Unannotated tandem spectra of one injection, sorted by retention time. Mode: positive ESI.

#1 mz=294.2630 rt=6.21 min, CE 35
249.206 : 100

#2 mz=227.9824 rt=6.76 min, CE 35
50.055 : 4
65.975 : 4
68.953 : 4
68.971 : 4
76.033 : 4
78.074 : 4
186.956 : 100
187.054 : 4
191.179 : 9
193.958 : 5

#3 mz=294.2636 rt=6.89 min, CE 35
249.206 : 100

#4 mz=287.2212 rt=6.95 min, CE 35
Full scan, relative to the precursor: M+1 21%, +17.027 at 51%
68.059 : 13
73.941 : 11
98.052 : 15
99.062 : 12
104.960 : 11
104.974 : 10
150.829 : 11
157.030 : 11
203.034 : 100
264.792 : 14

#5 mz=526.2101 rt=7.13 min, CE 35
138.140 : 15
209.232 : 18
209.244 : 14
243.855 : 23
265.925 : 19
278.809 : 22
306.331 : 21
380.973 : 13
502.278 : 29
526.206 : 100

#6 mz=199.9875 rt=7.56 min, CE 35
97.012 : 4
115.837 : 5
158.949 : 17
158.961 : 100
158.985 : 5
159.022 : 5
174.183 : 4
174.222 : 4
176.972 : 10
190.126 : 6

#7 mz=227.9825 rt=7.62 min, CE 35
69.946 : 3
85.888 : 4
106.143 : 3
176.858 : 5
186.956 : 100
187.148 : 4
191.179 : 7
193.040 : 4
193.053 : 4
213.075 : 4

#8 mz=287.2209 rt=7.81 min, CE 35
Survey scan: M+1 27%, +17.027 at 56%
78.020 : 15
131.950 : 14
131.955 : 15
201.833 : 13
201.866 : 17
202.981 : 13
203.034 : 100
211.832 : 22
268.300 : 19
268.840 : 11

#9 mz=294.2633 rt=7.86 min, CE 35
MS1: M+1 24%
249.206 : 100

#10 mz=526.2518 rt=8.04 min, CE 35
201.848 : 27
262.726 : 26
277.698 : 46
313.817 : 29
339.243 : 38
394.663 : 39
434.308 : 31
442.024 : 100
442.071 : 38
502.299 : 63

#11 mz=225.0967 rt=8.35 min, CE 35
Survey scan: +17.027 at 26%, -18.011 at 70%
67.017 : 28
80.063 : 36
94.910 : 53
130.003 : 30
132.106 : 28
160.934 : 37
183.962 : 89
184.054 : 100
215.890 : 36
215.924 : 41

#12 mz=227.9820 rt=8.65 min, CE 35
75.086 : 4
114.852 : 4
122.833 : 4
147.936 : 6
163.841 : 4
186.956 : 100
206.032 : 6
209.155 : 5
209.190 : 7
220.048 : 4

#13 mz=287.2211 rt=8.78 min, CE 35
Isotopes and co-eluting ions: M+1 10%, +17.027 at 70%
75.095 : 17
124.029 : 16
167.093 : 17
185.170 : 17
203.034 : 100
203.058 : 22
217.120 : 14
227.011 : 21
233.091 : 18
277.202 : 16

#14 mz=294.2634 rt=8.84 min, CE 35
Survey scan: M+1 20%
249.206 : 100

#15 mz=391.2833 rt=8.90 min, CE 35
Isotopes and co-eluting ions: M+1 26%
100.061 : 39
105.050 : 29
107.059 : 22
117.066 : 38
136.971 : 38
149.023 : 96
217.058 : 23
280.162 : 100
317.698 : 38
358.157 : 35

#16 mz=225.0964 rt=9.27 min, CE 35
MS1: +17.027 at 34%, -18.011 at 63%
182.963 : 9
183.963 : 100
201.974 : 21

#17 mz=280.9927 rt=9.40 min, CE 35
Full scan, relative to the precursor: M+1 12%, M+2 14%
71.879 : 18
71.880 : 17
84.918 : 16
86.096 : 19
86.099 : 14
104.986 : 18
105.007 : 18
181.850 : 25
265.020 : 100
265.048 : 14

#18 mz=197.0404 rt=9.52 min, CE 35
59.985 : 66
62.919 : 74
69.992 : 96
86.059 : 77
122.135 : 71
123.001 : 71
126.829 : 100
126.834 : 67
126.854 : 87
151.848 : 87

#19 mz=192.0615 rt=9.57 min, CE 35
51.021 : 49
68.969 : 43
68.979 : 41
78.054 : 53
100.996 : 44
121.874 : 44
121.916 : 43
121.921 : 43
151.006 : 80
151.061 : 100

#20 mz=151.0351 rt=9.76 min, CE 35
62.094 : 30
64.050 : 28
69.954 : 29
70.892 : 32
75.900 : 42
100.856 : 33
110.009 : 100
110.013 : 29
110.149 : 35
113.085 : 30

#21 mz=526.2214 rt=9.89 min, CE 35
398.879 : 5
403.112 : 4
409.960 : 5
410.923 : 32
411.924 : 100
412.923 : 28
424.987 : 5
426.254 : 5
442.025 : 10
526.220 : 17

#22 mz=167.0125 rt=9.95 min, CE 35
56.037 : 20
98.906 : 17
98.908 : 12
102.126 : 15
106.147 : 14
111.990 : 13
120.016 : 12
120.017 : 12
125.986 : 100
128.029 : 13

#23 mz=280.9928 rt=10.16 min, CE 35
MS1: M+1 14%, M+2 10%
72.039 : 12
102.132 : 16
107.009 : 12
109.996 : 13
134.172 : 12
144.883 : 25
162.048 : 23
200.797 : 15
264.953 : 12
265.020 : 100

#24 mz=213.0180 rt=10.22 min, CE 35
73.091 : 29
130.134 : 29
149.009 : 69
167.019 : 48
171.959 : 100
180.134 : 38
183.015 : 51
183.087 : 54
195.014 : 49
195.086 : 27

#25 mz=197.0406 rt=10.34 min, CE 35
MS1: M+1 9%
61.017 : 54
70.100 : 51
72.966 : 100
85.902 : 50
85.913 : 71
99.049 : 83
109.016 : 53
128.869 : 77
132.938 : 72
145.965 : 97

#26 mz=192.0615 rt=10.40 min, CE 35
61.914 : 79
65.909 : 53
73.997 : 54
80.923 : 59
107.038 : 56
111.988 : 50
126.118 : 57
149.876 : 90
176.930 : 100
183.838 : 54

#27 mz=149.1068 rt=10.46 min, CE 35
98.011 : 2
131.083 : 100
131.133 : 5
136.831 : 3

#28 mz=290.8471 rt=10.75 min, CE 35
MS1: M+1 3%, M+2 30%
206.886 : 100

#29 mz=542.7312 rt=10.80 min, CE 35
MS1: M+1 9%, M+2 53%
290.847 : 10
374.810 : 5
397.190 : 2
458.680 : 2
458.770 : 100
464.181 : 3
476.465 : 3
502.283 : 3
526.207 : 13
526.372 : 2

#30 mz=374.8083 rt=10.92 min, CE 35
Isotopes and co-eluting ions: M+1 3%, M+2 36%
94.104 : 76
97.862 : 65
100.105 : 71
125.009 : 75
239.186 : 87
251.202 : 93
260.973 : 80
264.950 : 65
264.979 : 100
335.055 : 82

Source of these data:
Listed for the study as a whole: Petroselinum crispum, blank sample
Instrument: LTQ-FT (Thermo Fisher Scientific)
Sample: tissue: shoot; treatment: greenhouse grown, 15N labeled; organism: Petroselinum crispum
Project: LC-MS analysis of parsley
Accession: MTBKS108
